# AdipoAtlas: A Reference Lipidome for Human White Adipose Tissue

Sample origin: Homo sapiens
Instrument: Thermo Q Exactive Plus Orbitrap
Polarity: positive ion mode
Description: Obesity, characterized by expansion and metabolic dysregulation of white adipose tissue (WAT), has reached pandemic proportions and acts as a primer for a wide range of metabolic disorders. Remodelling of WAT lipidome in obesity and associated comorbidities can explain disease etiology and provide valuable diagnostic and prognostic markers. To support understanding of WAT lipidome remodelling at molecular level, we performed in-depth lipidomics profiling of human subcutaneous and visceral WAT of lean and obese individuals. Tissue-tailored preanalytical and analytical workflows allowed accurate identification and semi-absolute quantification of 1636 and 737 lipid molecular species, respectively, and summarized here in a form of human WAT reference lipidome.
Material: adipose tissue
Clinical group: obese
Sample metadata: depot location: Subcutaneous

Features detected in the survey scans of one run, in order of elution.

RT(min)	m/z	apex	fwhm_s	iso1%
14.51	164.013	9.6e5	9	-
14.51	462.361	8.6e5	10	-
14.53	214.084	1.2e6	6	-
14.55	118.065	2.1e6	14	-
14.55	428.365	1.0e6	18	-
14.56	177.055	1.7e6	8	-
14.56	530.454	6.6e5	10	35
14.60	531.408	2.2e6	9	32
14.60	553.390	2.1e6	10	33
14.60	184.073	7.7e5	5	-
14.61	223.096	9.1e5	6	-
14.61	160.023	6.2e5	20	-
14.62	164.013	9.6e5	5	10
14.63	697.525	4.5e6	15	-
14.63	102.092	3.6e6	20	-
14.63	383.331	1.5e6	12	30
14.63	765.512	1.3e6	15	-
14.64	177.055	1.9e6	11	-
14.65	214.084	1.2e6	10	-
14.66	100.076	5.7e6	6	-
14.66	766.516	5.1e5	14	26
14.67	698.528	1.7e6	16	21
14.68	114.092	1.3e6	11	-
14.68	159.030	8.6e5	5	-
14.72	223.096	1.0e6	8	-
14.73	118.065	2.0e6	7	-
14.75	184.073	1.6e6	9	-
14.76	104.107	4.9e5	26	-
14.81	215.089	1.2e6	3	-
14.81	141.000	4.2e6	7	-
14.81	159.030	9.3e5	6	-
14.84	118.065	2.0e6	3	-
14.84	164.013	9.5e5	8	-
14.84	678.506	9.3e5	16	42
14.85	791.528	2.2e6	11	44
14.85	184.073	1.9e6	7	7
14.86	739.514	1.1e6	10	-
14.87	118.065	1.9e6	4	-
14.87	177.055	1.7e6	6	-
14.87	223.096	9.6e5	15	-
14.87	637.519	4.8e5	8	47
14.88	409.310	3.9e6	11	30
14.88	184.073	2.0e6	8	-
14.88	149.023	1.7e6	5	-
14.88	105.954	7.6e5	15	-
14.89	125.986	9.3e5	32	-
14.90	214.084	1.5e6	3	-
14.90	483.646	5.6e5	44	19
14.92	102.092	3.8e6	22	-
14.92	177.055	2.0e6	6	-
14.94	705.525	1.2e6	18	-
14.96	118.065	2.1e6	7	-
14.96	212.074	2.1e6	20	-
14.97	522.428	3.6e6	14	35
14.97	704.522	3.0e6	18	-
14.97	149.023	1.9e6	5	-
14.98	530.441	9.2e5	10	31
15.00	990.922	3.1e6	10	-
15.00	508.461	1.3e6	14	15
15.00	159.030	8.6e5	3	11
15.00	121.966	7.8e5	60	-
15.02	989.919	4.7e6	10	-
15.02	991.925	9.6e5	10	-
15.03	146.980	4.5e6	36	-
15.04	214.084	1.4e6	15	-
15.05	212.074	2.1e6	26	-
15.05	223.096	9.8e5	4	-
15.06	141.000	4.5e6	6	-
15.06	160.023	6.7e5	11	-
15.06	177.055	1.9e6	15	-
15.06	149.023	1.7e6	5	-
15.06	214.095	1.4e6	68	-
15.07	159.011	1.7e6	52	-
15.07	755.541	6.8e5	14	28
15.09	223.096	8.6e5	3	-
15.10	118.065	2.0e6	5	-
15.11	754.537	1.5e6	13	-
15.12	164.013	9.5e5	20	-
15.12	109.065	5.2e5	10	-
15.13	141.000	4.0e6	2	-
15.13	830.569	1.2e6	15	51
15.13	184.073	6.3e5	8	-
15.13	430.404	5.0e5	11	-
15.13	469.365	2.6e6	10	34
15.14	103.956	1.4e6	26	-
15.14	160.023	5.9e5	5	-
15.18	698.498	4.8e5	11	63
15.19	141.000	4.4e6	8	-
15.19	214.084	1.2e6	10	-
15.19	407.328	8.1e5	10	33
15.19	438.347	3.0e6	11	-
15.19	415.357	7.7e5	11	-
15.23	416.365	2.9e6	12	30
15.23	114.092	1.4e6	72	-
15.24	158.154	8.0e5	17	-
15.26	102.092	3.3e6	20	-
15.26	454.321	8.8e5	11	34
15.26	439.350	7.7e5	11	-
15.26	752.520	6.4e5	17	47
15.26	621.524	6.3e5	9	-
15.26	661.516	4.8e5	9	43
15.27	103.956	1.3e6	3	-
15.27	223.096	9.5e5	10	19
15.27	677.559	6.6e5	16	47
15.29	159.011	1.5e6	3	-
15.30	177.055	1.9e6	11	-
15.31	118.065	2.1e6	27	-
15.31	223.096	8.7e5	2	-
15.32	141.000	4.5e6	9	-
15.32	214.095	1.1e6	12	-
15.32	105.954	6.5e5	27	-
15.33	214.084	1.4e6	10	-
15.39	218.129	3.4e6	8	12
15.39	184.073	6.6e5	6	-
15.41	103.956	1.3e6	13	-
15.41	164.013	9.5e5	5	-
15.41	105.954	5.7e5	6	-
15.43	846.522	5.0e5	16	49
15.44	778.535	1.1e6	16	-
15.44	125.986	9.7e5	30	-
15.45	159.011	1.6e6	16	-
15.45	214.085	1.1e6	4	-
15.48	779.527	5.1e5	14	-
15.49	214.084	1.5e6	9	-
15.49	508.405	9.6e5	10	16
15.50	146.980	4.3e6	5	-
15.51	711.541	2.8e6	13	41
15.51	502.447	6.7e5	11	37
15.51	806.569	4.3e6	21	51
15.51	507.402	3.0e6	12	-
15.51	467.409	9.0e5	11	-
15.51	184.073	8.7e5	9	7
15.51	523.376	7.8e5	10	37
15.51	828.551	6.1e5	21	49
15.55	141.000	4.5e6	4	-
15.55	214.095	1.1e6	10	-
15.56	223.096	1.1e6	15	-
15.58	146.980	4.2e6	10	-
15.58	493.425	1.1e6	12	34
15.58	158.154	8.1e5	20	-
15.58	184.073	5.8e5	5	-
15.59	533.418	4.2e6	12	33
15.59	549.392	1.2e6	12	33
15.59	782.559	6.1e5	7	-
15.59	662.532	4.9e5	12	47
15.61	141.000	4.7e6	4	-
15.61	125.986	8.6e5	4	-
15.62	103.956	1.4e6	10	-
15.63	528.462	1.4e6	12	-
15.64	141.000	4.9e6	4	-
15.64	118.065	2.1e6	13	-
15.64	105.954	7.0e5	57	-
15.66	223.096	9.3e5	8	-
15.67	177.055	1.9e6	9	-
15.67	214.095	1.4e6	10	11
15.67	102.128	5.0e5	132	-
15.69	494.493	8.2e5	10	33
15.70	802.535	1.7e6	13	55
15.70	660.516	1.1e6	11	34
15.70	870.523	7.6e5	12	49
15.70	692.522	4.7e5	16	-
15.72	804.552	5.5e5	33	-
15.73	214.085	1.7e6	12	-
15.74	159.011	1.7e6	21	-
15.76	146.980	4.2e6	5	-
15.76	121.123	5.2e5	143	-
15.77	102.092	4.2e6	34	-
15.77	1194.818	2.5e6	9	75
15.77	1199.773	9.8e5	8	84
15.77	1215.747	8.7e5	8	83
15.77	719.541	6.2e5	18	-
15.77	223.096	1.0e6	9	-
15.77	165.091	5.0e5	3	-
15.81	214.095	1.2e6	11	-
15.82	103.956	1.4e6	10	-
15.83	452.362	3.1e6	13	33
15.83	165.091	2.5e6	4	-
15.83	718.538	1.4e6	17	-
15.83	468.336	9.2e5	12	30
15.83	719.569	5.4e5	10	43
15.84	445.367	3.3e6	10	31
15.84	431.383	2.4e6	17	-
15.84	768.553	1.5e6	12	47
15.85	160.023	6.8e5	15	-
15.88	103.956	1.4e6	9	-
15.89	164.013	9.7e5	10	-
15.90	559.433	5.4e6	12	34
15.90	519.441	1.8e6	10	36
15.90	575.407	1.2e6	13	-
15.90	582.509	4.8e5	13	40
15.91	165.091	3.7e6	5	14
15.92	141.000	4.4e6	7	-
15.92	118.065	2.2e6	30	-
15.93	177.055	2.0e6	7	-
15.93	159.030	9.6e5	46	6
15.95	199.189	1.7e6	76	9
15.96	146.980	4.2e6	10	-
15.96	786.524	5.6e5	12	-
15.98	165.091	3.1e6	4	-
15.98	177.055	1.9e6	4	-
16.00	532.470	3.4e6	9	-
16.01	103.956	1.2e6	2	-
16.02	165.091	2.3e6	7	-
16.02	533.473	1.3e6	8	16
16.02	493.481	7.2e5	10	18
16.02	779.539	5.7e5	21	-
16.03	585.449	6.4e5	9	40
16.05	492.477	2.0e6	10	-
16.06	759.587	5.3e6	7	40
16.06	510.488	4.4e6	9	38
16.06	742.561	2.2e6	7	42
16.06	647.539	6.4e5	11	-
16.07	146.980	4.1e6	16	-
16.07	214.084	1.5e6	23	-
16.07	103.956	1.3e6	13	-
16.07	765.545	1.2e6	6	-
16.08	141.000	4.5e6	10	-
16.08	184.073	1.6e6	4	-
16.08	125.986	9.2e5	52	-
16.09	764.542	3.1e6	6	-
16.09	339.289	3.1e6	7	20
16.09	368.388	1.6e6	9	-
16.09	569.541	9.0e5	8	-
16.09	691.575	6.3e5	7	-
16.09	722.511	5.2e5	7	62
16.09	413.378	4.7e5	9	-
16.10	580.493	2.4e6	9	37
16.10	809.588	1.4e6	9	32
16.10	551.503	1.2e6	5	36
16.10	766.575	1.2e6	6	52
16.10	568.303	6.9e5	7	34
16.10	739.526	6.8e5	4	-
16.10	716.567	5.2e5	8	46
16.11	149.023	2.2e6	85	-
16.11	236.071	1.0e6	11	-
16.11	797.529	7.6e5	7	61
16.11	757.538	6.6e5	5	57
16.11	160.023	6.4e5	4	-
16.12	792.577	6.1e5	18	37
16.13	740.558	5.1e6	9	42
16.13	518.493	4.6e6	11	36
16.13	537.507	3.5e6	11	-
16.13	862.624	1.7e6	7	63
16.13	884.606	1.7e6	9	51
16.13	770.569	1.6e6	10	51
16.13	775.547	6.1e5	8	49
16.13	545.456	5.3e5	8	35
16.13	369.392	5.1e5	8	-
16.13	822.600	4.9e5	6	-
16.13	703.529	4.9e5	6	-
16.15	186.044	7.0e5	89	-
16.15	703.603	6.9e5	5	-
16.15	559.489	1.7e6	10	-
16.15	538.510	8.8e5	10	-
16.15	834.590	7.9e5	11	-
16.15	703.616	7.4e5	3	-
16.15	185.077	7.1e5	5	-
16.16	371.264	1.5e6	10	42
16.16	723.049	1.0e6	9	72
16.17	114.092	1.2e6	2	-
16.18	558.485	4.8e6	10	-
16.18	125.000	2.0e6	16	-
16.18	703.607	1.8e6	5	39
16.18	185.077	8.7e5	12	-
16.18	707.585	7.1e5	14	-
16.19	726.058	3.2e6	9	-
16.19	722.548	1.0e6	10	71
16.20	703.533	7.1e5	3	-
16.21	757.042	4.8e5	15	-
16.21	114.092	1.5e6	9	-
16.21	1077.843	7.7e5	9	-
16.21	727.060	4.8e5	9	-
16.22	1076.840	9.6e5	9	157
16.22	445.367	9.1e5	13	34
16.22	104.107	6.0e5	18	-
16.23	102.092	3.0e6	17	-
16.23	175.891	8.8e5	13	-
16.24	832.584	4.3e6	14	56
16.24	791.577	2.8e6	12	-
16.24	741.530	2.3e6	13	44
16.24	828.551	2.0e6	13	49
16.24	1428.123	1.1e6	10	86
16.24	809.577	9.8e5	7	-
16.24	1467.125	6.3e5	7	106
16.27	790.574	5.2e6	15	-
16.27	1441.214	1.0e6	9	-
16.27	636.496	4.9e5	17	37
16.28	214.085	1.2e6	13	-
16.28	103.956	1.3e6	4	-
16.29	141.000	4.5e6	4	-
16.30	794.547	1.0e6	15	28
16.30	223.096	1.0e6	88	-
16.31	1442.217	1.0e6	9	-
16.31	1409.104	7.0e5	8	100
16.31	766.538	6.3e5	15	-
16.31	741.655	6.2e5	13	-
16.32	786.540	1.2e6	12	-
16.34	146.980	4.2e6	5	-
16.34	215.089	1.7e6	145	-
16.34	214.084	1.4e6	7	-
16.34	160.023	6.9e5	11	-
16.34	118.065	2.0e6	3	-
16.34	787.543	6.5e5	12	-
16.35	728.519	2.9e6	10	45
16.35	793.543	2.5e6	15	-
16.35	737.640	1.6e6	13	-
16.35	361.273	1.3e6	13	29
16.35	103.956	1.3e6	4	-
16.35	743.092	6.8e5	10	80
16.35	727.038	6.0e5	9	70
16.35	828.615	5.2e5	7	49
16.36	708.544	3.4e6	14	-
16.36	544.303	2.9e6	11	30
16.36	526.293	8.5e5	13	29
16.38	141.000	4.6e6	7	-
16.39	214.095	1.4e6	46	-
16.39	764.523	7.7e5	8	-
16.41	214.084	1.5e6	12	-
16.41	160.023	7.4e5	19	-
16.42	709.547	5.7e5	12	-
16.43	740.046	8.0e5	8	51
16.44	199.188	1.5e6	6	-
16.44	822.522	1.3e6	15	56
16.44	1435.121	6.0e5	9	56
16.45	141.000	4.8e6	2	-
16.45	159.030	1.1e6	48	-
16.45	756.539	9.0e5	11	-
16.45	732.585	6.0e5	8	-
16.46	146.980	3.2e6	6	-
16.47	118.065	2.1e6	12	-
16.47	159.011	1.8e6	10	-
16.47	752.575	8.2e5	13	26
16.47	752.558	9.4e5	12	-
16.51	792.589	2.4e6	13	47
16.51	722.511	2.0e6	10	36
16.51	751.571	1.8e6	12	-
16.51	159.011	1.7e6	8	-
16.51	770.509	9.6e5	12	-
16.51	748.527	8.1e5	11	-
16.51	606.509	8.0e5	12	-
16.51	1464.100	5.0e5	6	100
16.53	102.092	4.0e6	7	6
16.53	740.558	3.1e6	15	-
16.53	779.543	1.2e6	10	103
16.53	628.538	1.1e6	9	-
16.53	785.577	5.8e6	10	-
16.53	766.574	4.9e6	11	39
16.53	195.640	6.0e5	13	-
16.53	783.534	5.7e5	12	-
16.53	755.037	5.3e5	10	-
16.53	739.597	5.0e5	10	-
16.56	811.593	1.2e6	13	-
16.57	146.980	3.1e6	11	-
16.57	786.580	1.1e6	9	18
16.57	887.563	7.7e5	8	51
16.57	782.538	7.6e5	4	-
16.57	700.571	5.5e5	9	48
16.57	732.526	4.8e5	3	-
16.58	805.052	9.6e5	10	-
16.60	627.534	2.4e6	9	-
16.60	872.538	1.8e6	12	-
16.60	820.524	1.4e6	12	-
16.60	905.593	7.3e5	9	33
16.60	898.553	5.6e5	10	37
16.60	818.060	5.0e5	7	56
16.60	215.095	4.9e5	29	-
16.61	214.085	1.3e6	20	-
16.61	778.574	4.9e5	20	-
16.62	102.092	3.2e6	9	-
16.62	830.566	2.9e6	12	51
16.62	806.556	1.5e6	9	-
16.62	904.590	1.2e6	10	-
16.62	873.541	8.8e5	12	-
16.62	821.528	7.1e5	9	-
16.63	159.011	1.7e6	3	-
16.63	556.303	7.0e5	11	46
16.63	817.558	5.2e5	7	-
16.66	361.273	1.4e6	11	23
16.67	792.551	9.7e5	10	106
16.68	578.511	2.7e6	8	35
16.68	118.065	2.1e6	9	-
16.68	717.590	1.7e6	12	43
16.68	574.314	1.6e6	9	-
16.68	558.536	1.4e6	10	23
16.68	114.092	1.4e6	30	-
16.69	834.599	2.0e6	16	54
16.69	520.436	8.3e5	9	-
16.69	728.558	7.2e5	8	-
16.69	768.590	6.1e5	7	-
16.72	102.092	3.3e6	4	-
16.72	754.574	6.1e5	12	-
16.72	577.519	4.9e5	11	-
16.72	1336.074	1.0e6	8	72
16.73	159.011	1.5e6	2	-
16.73	741.525	1.2e6	10	28
16.73	189.640	1.0e6	6	-
16.74	759.618	4.9e5	16	-
16.76	184.073	5.3e6	13	-
16.76	740.522	2.2e6	10	-
16.77	758.533	2.5e6	14	-
